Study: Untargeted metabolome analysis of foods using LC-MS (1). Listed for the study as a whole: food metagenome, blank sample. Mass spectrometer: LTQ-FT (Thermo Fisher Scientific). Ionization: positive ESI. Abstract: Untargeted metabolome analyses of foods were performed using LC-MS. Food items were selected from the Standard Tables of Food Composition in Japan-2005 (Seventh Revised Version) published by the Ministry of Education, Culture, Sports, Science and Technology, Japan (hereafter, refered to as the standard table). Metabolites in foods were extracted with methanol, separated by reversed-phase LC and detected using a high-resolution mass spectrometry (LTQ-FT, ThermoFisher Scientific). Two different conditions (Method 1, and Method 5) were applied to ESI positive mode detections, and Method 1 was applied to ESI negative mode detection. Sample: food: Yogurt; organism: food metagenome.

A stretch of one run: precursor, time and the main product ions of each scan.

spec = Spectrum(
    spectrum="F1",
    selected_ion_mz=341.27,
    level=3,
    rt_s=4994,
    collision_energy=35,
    mass_to_charge=[120.982,135.055,146.857,160.975,175.090,217.148,242.784,247.466,323.352],
    intensity=[2,2,2,2,4,4,2,3,100]
)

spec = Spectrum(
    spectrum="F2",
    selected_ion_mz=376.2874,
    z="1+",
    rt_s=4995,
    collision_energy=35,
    mass_to_charge=[152.152,156.881,183.815,191.229,251.190,271.038,281.149,285.776,297.774,316.212,327.122,330.092,331.096,332.130,341.385,344.842,358.756,359.367],
    intensity=[3,4,4,6,3,8,3,8,4,4,22,4,6,5,100,3,71,31]
)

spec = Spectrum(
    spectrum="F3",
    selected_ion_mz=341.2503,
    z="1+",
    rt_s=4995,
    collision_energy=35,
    mass_to_charge=[123.009,249.265,307.230,325.362],
    intensity=[2,3,7,100]
)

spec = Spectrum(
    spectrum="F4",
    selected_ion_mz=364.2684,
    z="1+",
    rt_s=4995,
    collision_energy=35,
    mass_to_charge=[111.071,117.007,121.056,133.022,137.008,203.059,276.315,279.092,296.979,305.166,305.998,314.918,323.224,329.353,332.045,346.142,347.225,355.266],
    intensity=[11,12,12,9,32,19,13,25,17,44,11,13,44,19,10,100,57,42]
)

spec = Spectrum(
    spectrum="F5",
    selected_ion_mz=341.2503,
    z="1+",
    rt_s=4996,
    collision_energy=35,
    mass_to_charge=[247.093,248.193,293.188,311.218,324.293],
    intensity=[5,3,6,4,100]
)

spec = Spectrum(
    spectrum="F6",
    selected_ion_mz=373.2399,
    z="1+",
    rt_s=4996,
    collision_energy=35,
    mass_to_charge=[171.018,173.220,206.904,253.221,257.170,265.098,277.066,279.181,283.208,299.245,310.146,331.905,337.380,346.253,351.355,355.282,356.301,365.016],
    intensity=[8,5,5,4,4,17,5,25,5,6,5,5,7,5,4,100,4,6]
)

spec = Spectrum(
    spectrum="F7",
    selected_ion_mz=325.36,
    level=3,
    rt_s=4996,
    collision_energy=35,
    mass_to_charge=[116.955,120.989,130.978,137.250,145.068,171.037,181.194,201.147,210.118,245.189,246.709,247.351,249.300,271.518,279.245,283.201,289.346,307.364],
    intensity=[3,3,8,4,4,8,3,3,4,7,4,26,4,3,3,4,3,100]
)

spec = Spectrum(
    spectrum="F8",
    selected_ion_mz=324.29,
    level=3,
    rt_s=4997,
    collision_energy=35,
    mass_to_charge=[95.125,142.900,147.743,150.158,160.188,166.125,170.633,176.037,184.015,198.228,213.238,246.488,247.163,248.304,263.232,267.161,268.313,306.266],
    intensity=[11,12,9,16,11,10,16,11,30,21,9,45,15,51,13,9,11,100]
)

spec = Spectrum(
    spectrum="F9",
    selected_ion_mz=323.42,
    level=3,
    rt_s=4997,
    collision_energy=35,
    mass_to_charge=[106.764,184.228,277.045,306.705],
    intensity=[89,34,100,22]
)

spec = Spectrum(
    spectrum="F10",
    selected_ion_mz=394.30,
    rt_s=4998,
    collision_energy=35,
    mass_to_charge=[141.087,148.990,150.823,183.100,293.877,300.186,304.228,319.055,320.151,341.252,343.321,345.249,349.138,353.283,359.265,376.336,386.034],
    intensity=[8,11,6,13,41,26,30,8,19,100,17,48,76,25,26,89,10]
)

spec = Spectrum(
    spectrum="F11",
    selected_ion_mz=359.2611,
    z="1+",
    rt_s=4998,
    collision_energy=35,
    mass_to_charge=[135.070,211.003,233.218,248.214,251.317,265.262,313.185,323.251,341.279,349.962],
    intensity=[2,2,2,2,23,14,4,5,100,2]
)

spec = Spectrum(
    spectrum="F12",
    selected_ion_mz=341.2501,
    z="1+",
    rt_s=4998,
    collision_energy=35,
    mass_to_charge=[307.259,325.208],
    intensity=[4,100]
)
